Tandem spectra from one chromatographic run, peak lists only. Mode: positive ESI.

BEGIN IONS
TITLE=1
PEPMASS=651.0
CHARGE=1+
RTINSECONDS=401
117.2 999
103.1 577
651.0 361
161.2 163
87.1 137
89.1 110
173.5 93
173.5 89
133.2 83
650.9 75
634.0 70
147.2 69
615.8 64
118.2 56
END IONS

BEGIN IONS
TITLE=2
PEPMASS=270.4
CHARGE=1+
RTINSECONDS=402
196.3 999
270.4 246
180.3 193
210.3 192
136.2 184
154.2 115
238.3 110
152.3 43
END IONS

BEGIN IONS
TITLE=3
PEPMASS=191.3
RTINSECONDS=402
191.3 999
149.2 818
131.2 454
106.1 419
91.1 337
145.2 325
173.3 266
191.3 260
135.2 253
191.3 253
121.2 217
105.2 213
163.3 189
93.2 168
END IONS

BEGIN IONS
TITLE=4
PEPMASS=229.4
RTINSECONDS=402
109.2 999
169.3 420
81.2 341
123.2 308
135.2 257
123.2 224
107.2 214
229.4 201
193.3 179
151.2 149
229.3 141
165.3 109
85.1 107
184.4 102
END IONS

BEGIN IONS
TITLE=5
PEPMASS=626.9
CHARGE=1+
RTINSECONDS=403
184.3 999
142.2 247
124.2 129
125.2 114
185.3 88
216.3 83
110.2 43
END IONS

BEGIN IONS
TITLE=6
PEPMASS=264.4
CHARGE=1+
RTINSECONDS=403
204.3 999
264.4 510
264.5 174
186.3 122
264.4 59
232.3 46
173.5 44
160.2 43
END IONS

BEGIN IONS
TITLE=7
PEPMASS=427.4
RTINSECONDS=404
199.2 999
343.3 657
217.3 483
127.2 395
361.3 254
263.3 185
427.4 180
83.1 148
409.4 136
173.5 125
410.6 120
427.6 114
377.5 111
392.5 103
END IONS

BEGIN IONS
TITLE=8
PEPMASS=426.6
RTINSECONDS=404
199.2 999
343.3 696
217.3 608
409.6 507
127.2 438
391.5 435
391.6 364
426.6 327
361.3 315
377.5 257
409.6 250
345.5 237
409.4 235
363.5 221
END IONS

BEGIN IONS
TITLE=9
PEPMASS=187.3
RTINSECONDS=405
109.2 999
137.2 890
81.2 842
88.1 264
127.2 245
141.2 215
187.3 213
169.3 196
131.2 174
91.1 153
79.1 151
146.2 142
67.1 140
85.1 140
END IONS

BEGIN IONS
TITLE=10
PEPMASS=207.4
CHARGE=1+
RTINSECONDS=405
149.2 999
163.3 529
191.3 516
145.2 417
57.1 286
89.1 281
93.2 258
121.2 244
107.2 241
109.2 213
121.2 207
55.1 202
91.2 193
85.0 189
END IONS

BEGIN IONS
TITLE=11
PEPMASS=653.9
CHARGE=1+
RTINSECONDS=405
653.9 999
173.5 455
609.9 374
565.9 360
429.7 169
566.9 147
610.9 126
636.9 92
167.2 75
523.7 73
619.9 65
163.2 60
601.8 53
586.8 52
END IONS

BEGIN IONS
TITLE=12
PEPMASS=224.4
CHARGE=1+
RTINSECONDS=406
89.1 999
207.4 417
151.2 381
57.1 313
133.2 288
55.1 183
145.3 126
101.2 105
224.4 94
83.2 58
93.2 41
END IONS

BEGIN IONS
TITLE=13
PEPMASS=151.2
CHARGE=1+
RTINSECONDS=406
123.2 999
89.1 704
95.2 476
67.1 319
151.2 285
141.2 236
81.2 97
93.2 91
55.1 62
105.2 50
151.2 46
79.1 41
END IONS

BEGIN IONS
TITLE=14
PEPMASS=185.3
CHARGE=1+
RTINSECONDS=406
125.2 999
97.2 972
111.2 358
153.2 347
55.1 162
143.2 161
83.1 75
79.1 72
157.2 51
END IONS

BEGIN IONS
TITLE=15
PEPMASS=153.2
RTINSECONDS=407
125.2 999
97.2 651
55.1 467
143.2 286
79.1 228
153.2 174
153.2 157
125.2 106
83.1 85
95.1 58
93.2 50
81.2 47
55.1 45
END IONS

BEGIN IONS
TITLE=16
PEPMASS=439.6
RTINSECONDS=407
405.6 999
423.6 810
345.5 484
387.5 459
439.6 443
422.6 420
405.5 408
359.5 379
365.5 368
377.5 349
391.5 342
373.5 323
422.6 314
423.5 302
END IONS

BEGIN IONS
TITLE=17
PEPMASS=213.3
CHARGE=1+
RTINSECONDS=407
153.2 999
181.3 770
107.2 388
135.2 375
125.2 364
93.2 239
55.1 181
115.2 146
111.2 134
91.1 132
163.2 131
117.2 104
195.3 95
79.1 80
END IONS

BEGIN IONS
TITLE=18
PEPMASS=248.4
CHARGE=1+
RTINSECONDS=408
153.2 999
181.3 619
248.4 610
248.4 361
139.2 300
125.2 286
135.2 251
199.3 251
107.2 218
207.3 189
85.0 181
248.4 171
111.2 165
175.3 160
END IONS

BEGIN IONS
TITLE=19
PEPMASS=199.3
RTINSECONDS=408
153.2 999
93.2 915
125.2 794
107.2 781
121.2 723
74.2 708
121.2 685
139.2 607
69.1 572
139.2 546
167.3 519
79.1 504
55.1 488
123.2 462
END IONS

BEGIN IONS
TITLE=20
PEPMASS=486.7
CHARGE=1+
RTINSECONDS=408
117.2 999
161.2 116
453.6 101
453.6 71
435.6 71
421.6 63
393.5 50
403.5 48
421.5 48
435.6 44
471.7 43
393.5 42
118.2 41
END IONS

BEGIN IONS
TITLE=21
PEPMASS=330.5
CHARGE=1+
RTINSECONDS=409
330.5 999
330.6 377
295.4 68
235.3 65
169.3 56
330.6 56
267.4 55
313.4 54
281.4 52
253.4 47
221.3 43
286.5 43
295.4 42
263.4 41
END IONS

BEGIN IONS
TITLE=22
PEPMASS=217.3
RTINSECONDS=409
125.2 999
97.2 924
153.2 619
111.2 360
217.3 237
217.4 203
157.3 171
133.2 167
143.2 167
217.3 157
157.2 142
129.2 133
185.3 124
217.4 119
END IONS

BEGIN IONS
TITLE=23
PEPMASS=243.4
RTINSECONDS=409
165.3 999
183.3 884
147.2 803
119.2 677
123.2 658
151.2 519
105.2 382
193.3 316
95.2 288
211.3 271
81.2 264
109.2 259
111.2 258
91.1 246
END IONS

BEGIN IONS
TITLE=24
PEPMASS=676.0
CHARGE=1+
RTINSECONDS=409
602.9 999
176.3 333
354.5 325
604.0 216
177.3 124
206.3 106
294.5 105
146.8 99
601.9 96
659.9 83
99.1 66
173.5 62
109.1 61
180.9 59
END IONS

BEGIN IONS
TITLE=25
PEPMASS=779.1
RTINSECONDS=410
354.5 999
355.5 275
173.5 255
173.5 228
294.5 176
779.1 74
452.0 53
762.0 53
322.5 51
565.7 50
231.5 50
263.3 48
339.8 46
300.4 46
END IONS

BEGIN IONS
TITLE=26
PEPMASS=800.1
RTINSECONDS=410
354.5 999
355.5 248
294.5 187
173.5 165
800.1 137
249.4 115
483.8 104
600.3 100
146.9 92
688.3 84
336.6 84
444.8 81
184.3 76
131.1 61
END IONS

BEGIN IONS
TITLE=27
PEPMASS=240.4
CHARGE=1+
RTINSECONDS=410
165.3 999
223.4 808
123.2 713
181.3 649
205.3 419
137.2 282
163.3 280
121.2 177
109.2 148
95.2 128
240.4 88
121.2 70
119.2 69
177.3 66
END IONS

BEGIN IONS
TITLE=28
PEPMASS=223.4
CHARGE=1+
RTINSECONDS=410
123.2 999
165.3 940
223.4 676
163.3 535
181.3 528
95.2 347
205.3 325
137.2 322
121.2 319
180.3 293
223.4 250
109.2 228
114.1 192
109.2 178
END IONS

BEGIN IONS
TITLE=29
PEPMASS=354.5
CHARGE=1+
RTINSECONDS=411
354.5 999
294.5 631
88.1 257
95.2 215
262.4 151
202.3 138
234.4 128
80.1 120
166.3 86
203.3 83
175.3 72
140.2 70
322.5 69
230.3 68
END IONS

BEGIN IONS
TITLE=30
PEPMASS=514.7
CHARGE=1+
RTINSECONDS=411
514.9 999
479.7 742
479.6 573
461.6 505
465.6 391
447.6 372
451.6 323
401.6 320
447.6 318
497.7 294
429.6 290
401.5 272
480.6 271
461.6 270
END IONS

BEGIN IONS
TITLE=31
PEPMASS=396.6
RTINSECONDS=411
379.5 999
396.6 750
361.5 736
361.5 731
379.6 636
333.5 575
396.6 526
319.4 521
347.5 500
273.4 383
301.4 375
378.5 369
343.5 355
364.5 332
END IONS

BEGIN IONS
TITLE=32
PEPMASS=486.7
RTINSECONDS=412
451.6 999
419.5 615
437.6 575
451.6 558
452.6 555
391.5 541
373.5 540
469.6 501
433.6 500
433.6 491
451.6 394
423.6 352
345.5 340
359.5 330
END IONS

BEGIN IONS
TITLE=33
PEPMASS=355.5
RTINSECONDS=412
355.5 999
295.5 547
88.1 185
263.4 115
95.2 114
235.4 88
203.3 88
80.1 87
294.5 65
176.3 57
96.2 52
323.5 49
339.5 48
321.5 45
END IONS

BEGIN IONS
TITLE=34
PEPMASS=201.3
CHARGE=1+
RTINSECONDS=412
123.2 999
151.2 855
95.2 565
81.2 187
155.3 183
201.3 167
105.2 136
141.2 136
109.2 121
183.3 114
169.3 98
67.1 73
107.2 71
133.2 61
END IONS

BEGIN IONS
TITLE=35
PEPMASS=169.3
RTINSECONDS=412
123.2 999
109.2 357
169.3 297
81.2 247
95.1 173
95.2 156
141.2 145
137.2 111
127.2 103
67.1 85
91.1 78
79.1 68
151.2 66
169.3 49
END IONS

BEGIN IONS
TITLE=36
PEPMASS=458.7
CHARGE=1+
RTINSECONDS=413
423.6 999
405.6 566
391.5 514
441.6 487
409.6 430
363.5 400
423.5 364
345.5 342
373.5 330
377.5 278
377.5 271
395.6 257
381.5 230
441.6 229
END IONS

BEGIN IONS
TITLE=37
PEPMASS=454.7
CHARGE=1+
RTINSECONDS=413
421.6 999
439.6 634
361.5 551
407.5 490
389.5 468
403.5 468
421.6 450
375.5 366
393.5 354
403.6 343
343.5 305
315.4 291
379.5 262
333.5 262
END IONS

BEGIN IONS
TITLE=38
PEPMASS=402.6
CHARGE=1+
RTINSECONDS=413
86.2 999
402.7 868
257.4 863
367.5 838
229.4 820
335.4 535
307.4 527
353.5 432
385.5 425
339.5 422
146.3 360
289.4 348
321.5 348
325.5 346
END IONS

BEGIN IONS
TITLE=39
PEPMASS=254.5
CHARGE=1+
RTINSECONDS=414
69.1 999
101.2 895
254.5 846
118.2 553
186.3 420
198.3 298
177.3 206
254.4 199
135.2 195
173.5 176
195.3 172
163.2 162
254.4 144
181.3 137
END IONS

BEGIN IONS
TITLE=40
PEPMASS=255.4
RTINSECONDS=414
255.5 999
177.3 599
163.2 580
195.3 579
135.2 492
181.3 404
107.2 401
149.2 372
223.3 356
124.2 353
255.4 347
209.3 308
237.3 300
205.3 273
END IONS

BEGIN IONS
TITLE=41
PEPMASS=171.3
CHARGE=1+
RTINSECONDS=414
171.3 999
72.1 809
89.2 604
55.1 233
83.2 211
END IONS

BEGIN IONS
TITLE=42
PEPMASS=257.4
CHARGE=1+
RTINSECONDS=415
193.2 999
225.3 672
121.2 655
165.2 637
137.2 477
147.2 414
207.3 364
93.2 326
179.2 250
149.2 235
175.2 210
55.1 209
165.3 175
119.2 166
END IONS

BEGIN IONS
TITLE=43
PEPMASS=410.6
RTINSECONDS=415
410.7 999
393.5 302
375.5 244
410.6 185
315.4 138
347.5 123
361.5 113
333.5 105
329.5 102
410.6 101
301.4 86
287.4 84
343.5 83
410.7 74
END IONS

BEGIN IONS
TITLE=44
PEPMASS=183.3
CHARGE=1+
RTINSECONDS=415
123.2 999
183.3 236
95.2 175
151.2 146
109.2 127
105.2 123
81.2 74
67.1 70
165.3 51
133.2 46
142.3 44
END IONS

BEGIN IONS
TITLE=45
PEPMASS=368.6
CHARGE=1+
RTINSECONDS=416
368.6 999
308.5 955
102.2 209
351.5 200
95.2 189
333.5 170
273.4 144
368.5 136
309.5 127
291.4 127
245.4 126
305.4 123
248.4 97
94.2 91
END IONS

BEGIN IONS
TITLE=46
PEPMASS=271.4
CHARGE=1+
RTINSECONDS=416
157.2 999
115.2 234
73.1 152
179.2 72
151.2 63
139.2 62
239.3 61
193.3 53
END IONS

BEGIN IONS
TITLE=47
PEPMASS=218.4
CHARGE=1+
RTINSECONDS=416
183.3 999
123.2 878
151.2 509
155.3 287
95.2 254
201.3 210
169.3 142
218.4 135
141.2 116
81.2 110
105.2 93
218.4 92
133.2 58
109.2 56
END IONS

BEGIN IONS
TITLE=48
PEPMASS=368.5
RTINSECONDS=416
368.6 999
308.5 964
351.5 314
333.5 209
95.2 207
368.5 187
102.2 175
291.4 162
273.4 154
319.4 139
245.4 132
305.4 131
287.4 117
333.5 116
END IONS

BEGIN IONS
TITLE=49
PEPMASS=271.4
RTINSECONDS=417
157.2 999
115.2 280
73.1 158
179.2 125
193.3 94
151.2 92
239.3 87
142.2 84
111.2 83
211.3 62
139.2 57
165.3 53
221.3 52
69.1 51
END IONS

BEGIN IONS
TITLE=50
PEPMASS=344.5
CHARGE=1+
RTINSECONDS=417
344.6 999
309.4 514
327.5 393
249.4 350
295.4 309
281.4 288
277.4 284
231.3 270
267.4 267
344.6 258
263.4 232
158.3 228
344.6 214
203.3 213
END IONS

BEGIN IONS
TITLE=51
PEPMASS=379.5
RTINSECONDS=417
379.5 999
363.5 903
379.6 874
250.3 864
345.5 715
362.5 684
379.6 669
348.5 667
232.3 650
317.5 600
361.5 596
273.4 559
173.5 555
379.6 505
END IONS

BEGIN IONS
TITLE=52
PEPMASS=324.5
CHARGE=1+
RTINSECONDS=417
324.5 999
223.4 441
196.3 381
306.5 370
115.2 365
59.1 354
306.5 350
324.6 347
205.3 347
233.3 312
324.5 310
74.1 257
187.3 251
247.3 249
END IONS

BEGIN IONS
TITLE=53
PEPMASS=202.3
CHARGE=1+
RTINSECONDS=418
170.3 999
125.2 485
97.2 466
55.1 362
107.2 317
83.2 228
135.2 213
153.2 178
142.3 160
124.2 129
79.1 107
67.1 84
152.3 73
81.2 66
END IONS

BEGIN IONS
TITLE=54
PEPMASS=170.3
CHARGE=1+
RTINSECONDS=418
55.1 999
107.2 609
97.2 604
83.2 569
125.2 550
79.1 417
170.3 400
124.2 357
142.3 254
135.2 236
57.1 221
152.3 214
67.1 199
81.2 168
END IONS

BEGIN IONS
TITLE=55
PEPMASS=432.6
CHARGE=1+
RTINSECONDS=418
397.5 999
365.5 810
383.5 698
432.7 668
337.5 663
432.7 604
379.5 567
319.4 549
351.5 453
347.5 425
305.4 410
277.4 367
369.5 320
415.6 311
END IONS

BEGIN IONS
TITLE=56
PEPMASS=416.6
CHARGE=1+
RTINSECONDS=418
245.3 999
155.2 496
195.3 283
227.3 212
137.2 190
381.5 150
213.3 149
167.2 144
399.6 140
111.2 99
246.3 92
416.7 84
349.5 77
363.5 59
END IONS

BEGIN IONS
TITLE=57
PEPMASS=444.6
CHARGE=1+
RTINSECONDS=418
409.6 999
427.6 600
377.5 558
395.5 555
349.5 518
391.5 433
409.6 378
331.4 362
363.5 360
381.5 336
367.5 297
391.6 274
359.5 261
444.8 244
END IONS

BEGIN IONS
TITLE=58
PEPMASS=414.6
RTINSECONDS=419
379.5 999
414.7 999
397.5 675
351.5 524
365.5 513
379.6 501
319.4 491
347.5 429
337.5 398
361.5 384
301.4 370
333.5 353
291.4 323
414.7 287
END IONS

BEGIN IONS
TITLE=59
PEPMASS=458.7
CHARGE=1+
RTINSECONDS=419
423.6 999
391.5 662
441.6 542
363.5 539
405.6 514
409.6 445
345.5 391
377.5 389
423.5 345
331.4 327
395.6 312
373.5 303
458.7 298
349.5 265
END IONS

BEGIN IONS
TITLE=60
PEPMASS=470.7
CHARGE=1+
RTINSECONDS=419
435.6 999
453.6 576
403.5 516
375.5 414
417.6 411
421.6 407
389.5 389
407.6 356
357.5 351
470.7 340
435.6 336
417.6 280
453.6 268
435.6 267
END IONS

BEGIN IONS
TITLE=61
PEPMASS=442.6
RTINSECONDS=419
407.6 999
407.5 739
425.6 632
425.6 543
389.5 476
375.5 446
393.5 443
393.5 409
347.5 393
379.5 345
347.5 328
442.6 311
361.5 311
329.5 309
END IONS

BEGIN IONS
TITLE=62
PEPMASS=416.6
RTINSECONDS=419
245.3 999
155.2 455
416.7 320
381.5 294
195.3 251
137.2 216
399.6 192
213.3 177
227.3 175
349.5 172
167.2 163
367.5 139
363.5 138
321.5 122
END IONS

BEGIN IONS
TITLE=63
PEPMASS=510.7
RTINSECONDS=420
475.7 999
475.6 988
493.7 920
461.6 680
510.8 619
493.7 585
510.7 563
476.6 528
457.6 500
447.6 492
277.2 478
510.7 474
433.6 468
494.7 465
END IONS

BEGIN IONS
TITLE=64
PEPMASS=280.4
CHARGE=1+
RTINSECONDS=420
280.5 999
248.4 329
188.3 235
262.4 170
280.4 117
202.3 77
248.3 72
220.3 57
263.4 57
111.2 46
203.3 40
END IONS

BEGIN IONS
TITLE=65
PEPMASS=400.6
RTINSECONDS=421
400.6 999
365.5 148
383.5 83
383.5 80
365.5 73
347.5 70
305.4 70
351.5 63
305.4 61
333.5 60
337.5 59
319.5 58
287.4 53
351.5 52
END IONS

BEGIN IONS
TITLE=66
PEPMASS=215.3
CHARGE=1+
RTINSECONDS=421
123.2 999
165.3 977
137.2 822
151.2 790
99.1 620
133.2 610
151.3 600
79.1 539
179.3 431
105.2 371
119.2 370
95.2 337
109.2 229
81.2 191
END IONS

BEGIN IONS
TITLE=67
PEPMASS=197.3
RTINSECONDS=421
121.2 999
165.3 753
137.2 733
123.2 643
119.2 256
95.2 221
133.2 205
79.1 179
93.2 166
105.2 154
179.3 154
197.3 142
91.1 140
81.2 136
END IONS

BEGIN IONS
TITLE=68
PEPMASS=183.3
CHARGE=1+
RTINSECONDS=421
99.1 999
123.2 771
165.3 496
79.1 359
137.2 333
71.1 322
95.2 262
151.2 251
183.3 176
119.2 169
105.2 159
109.2 99
183.4 95
67.1 93
END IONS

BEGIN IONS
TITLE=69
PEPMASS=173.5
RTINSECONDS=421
173.4 999
173.3 544
71.1 233
173.5 159
173.3 156
145.2 155
117.2 122
113.2 108
60.1 106
67.1 106
127.2 101
95.1 101
85.1 95
145.2 87
END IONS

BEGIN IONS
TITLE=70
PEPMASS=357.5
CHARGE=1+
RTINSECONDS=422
357.5 999
323.4 764
341.5 676
323.5 672
254.5 586
357.5 568
263.4 464
219.3 440
279.3 427
309.4 409
205.3 403
295.4 393
263.4 373
341.5 365
END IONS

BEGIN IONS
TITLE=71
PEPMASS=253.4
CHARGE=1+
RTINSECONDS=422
195.3 999
177.3 931
181.3 650
223.3 635
149.2 559
135.2 557
205.3 482
163.2 465
107.2 442
115.2 398
191.3 394
209.3 388
121.2 386
125.2 365
END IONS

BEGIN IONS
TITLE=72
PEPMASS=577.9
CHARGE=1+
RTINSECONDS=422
89.1 999
133.2 709
117.2 528
177.3 265
577.9 189
87.1 180
173.5 177
73.1 176
221.4 176
577.9 157
577.8 145
118.2 111
80.1 99
199.3 94
END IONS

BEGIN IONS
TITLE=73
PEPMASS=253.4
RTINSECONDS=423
253.4 999
161.2 425
221.3 195
193.3 170
194.3 156
189.3 71
133.2 68
147.2 47
193.3 43
134.2 35
145.2 18
END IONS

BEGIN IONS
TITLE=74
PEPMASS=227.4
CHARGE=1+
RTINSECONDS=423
191.3 999
173.3 530
155.2 323
227.4 199
145.2 192
209.3 183
107.2 151
163.3 121
131.2 107
121.2 96
181.3 94
79.1 85
67.1 70
95.1 61
END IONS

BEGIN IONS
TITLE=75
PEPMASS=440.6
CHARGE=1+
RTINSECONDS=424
405.6 999
423.6 970
440.6 530
391.5 496
345.5 471
373.5 415
377.5 406
387.5 406
359.5 346
405.6 335
327.4 324
423.5 297
363.5 275
440.6 248
END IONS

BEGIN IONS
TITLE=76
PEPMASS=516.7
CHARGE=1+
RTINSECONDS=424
481.6 999
449.6 705
463.6 638
421.6 638
403.5 616
481.7 583
467.6 560
482.7 536
431.6 434
435.6 412
449.6 392
463.7 383
173.5 372
499.7 351
END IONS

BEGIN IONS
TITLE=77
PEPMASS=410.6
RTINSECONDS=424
393.5 999
375.5 950
410.6 652
315.4 483
361.5 443
347.5 404
329.5 391
333.5 375
410.6 341
410.7 329
287.4 312
343.5 279
378.5 276
375.6 273
END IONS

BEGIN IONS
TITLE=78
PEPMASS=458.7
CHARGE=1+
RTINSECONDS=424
425.6 999
425.6 834
411.5 639
393.5 622
407.6 603
365.5 599
393.5 551
407.5 507
347.5 483
397.5 445
347.5 439
375.5 387
411.6 387
379.5 381
END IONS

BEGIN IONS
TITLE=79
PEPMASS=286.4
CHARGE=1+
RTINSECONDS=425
104.2 999
165.3 969
137.2 548
286.4 284
268.4 174
139.2 170
254.4 167
109.2 136
240.4 131
95.2 115
286.5 80
286.5 74
226.4 66
269.4 66
END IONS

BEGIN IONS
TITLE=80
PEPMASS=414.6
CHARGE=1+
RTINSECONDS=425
379.5 999
397.5 819
365.5 580
351.5 519
379.6 488
319.4 484
337.5 430
333.5 396
347.5 382
414.7 370
301.4 334
361.5 301
414.6 295
273.4 287
END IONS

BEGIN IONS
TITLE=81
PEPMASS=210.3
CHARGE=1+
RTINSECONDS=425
154.2 999
210.3 316
196.3 233
106.2 61
END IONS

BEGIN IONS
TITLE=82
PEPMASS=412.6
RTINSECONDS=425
377.5 999
395.6 808
395.5 538
412.7 482
377.5 464
412.6 462
317.5 462
363.5 417
380.5 401
359.5 399
345.5 396
331.5 389
299.4 375
363.5 371
END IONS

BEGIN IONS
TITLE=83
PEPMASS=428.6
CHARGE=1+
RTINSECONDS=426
393.5 999
411.6 848
361.5 492
379.5 490
375.5 474
333.5 460
347.5 344
301.4 340
393.5 336
365.5 329
351.5 322
428.6 303
315.4 295
287.4 269
END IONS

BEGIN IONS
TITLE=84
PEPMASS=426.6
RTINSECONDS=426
391.5 999
409.6 969
391.6 781
426.6 578
377.5 564
363.5 542
331.4 508
426.7 499
409.6 488
349.5 396
359.5 396
345.5 385
394.5 352
303.4 305
END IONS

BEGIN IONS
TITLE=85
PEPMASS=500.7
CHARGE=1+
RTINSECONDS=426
465.6 999
433.6 803
447.6 566
466.6 522
405.6 487
465.6 471
483.7 470
465.7 440
451.6 432
419.6 421
387.5 414
447.6 390
415.5 341
500.8 334
END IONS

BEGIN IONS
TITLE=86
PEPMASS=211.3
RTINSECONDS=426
95.1 999
155.2 656
211.3 359
154.2 323
211.3 291
193.3 254
97.2 239
151.3 219
133.2 208
197.3 204
151.2 197
105.2 193
109.2 185
81.2 179
END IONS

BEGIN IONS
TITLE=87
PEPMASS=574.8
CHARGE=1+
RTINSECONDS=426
117.2 999
173.5 306
89.1 136
161.2 112
133.2 98
509.7 78
463.6 71
481.6 70
181.3 67
463.6 64
541.7 64
205.3 62
445.6 61
495.7 60
END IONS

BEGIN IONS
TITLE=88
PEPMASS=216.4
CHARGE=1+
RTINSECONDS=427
181.3 999
123.2 413
163.3 321
121.2 320
135.3 156
198.3 97
216.4 97
93.2 95
199.3 81
95.2 73
145.2 54
153.3 53
119.2 52
107.2 51
END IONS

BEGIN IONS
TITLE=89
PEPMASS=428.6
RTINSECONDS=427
393.5 999
411.6 672
379.5 535
333.5 484
361.5 456
375.5 401
365.5 356
315.4 356
347.5 314
393.5 304
411.5 302
428.6 298
351.5 294
273.4 280
END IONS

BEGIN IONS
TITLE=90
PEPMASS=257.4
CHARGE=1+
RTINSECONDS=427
99.1 999
179.3 859
165.3 854
137.2 594
135.2 504
239.4 422
197.3 373
225.3 361
95.2 330
207.3 322
147.2 308
161.3 291
123.2 290
109.2 278
END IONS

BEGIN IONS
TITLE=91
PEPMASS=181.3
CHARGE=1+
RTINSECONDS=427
123.2 999
121.2 991
163.3 481
181.3 463
93.2 439
95.2 204
135.3 199
107.2 158
79.1 126
119.2 125
105.2 122
67.1 101
145.2 91
81.2 91
END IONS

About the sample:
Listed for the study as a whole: Synechococcus, environmental samples
Mass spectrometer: Orbitrap ID-X
Preparation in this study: Solid-phase extraction (PPL) of marine DOM and algal extracts; LC-MS/MS on Orbitrap ID-X, positive mode, data-dependent MS2.
This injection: extract: PPL solid-phase extraction; method: Orbitrap ID-X, positive mode, MS2
Data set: DOM Interlab-LCMS 2021 - lab13
Repository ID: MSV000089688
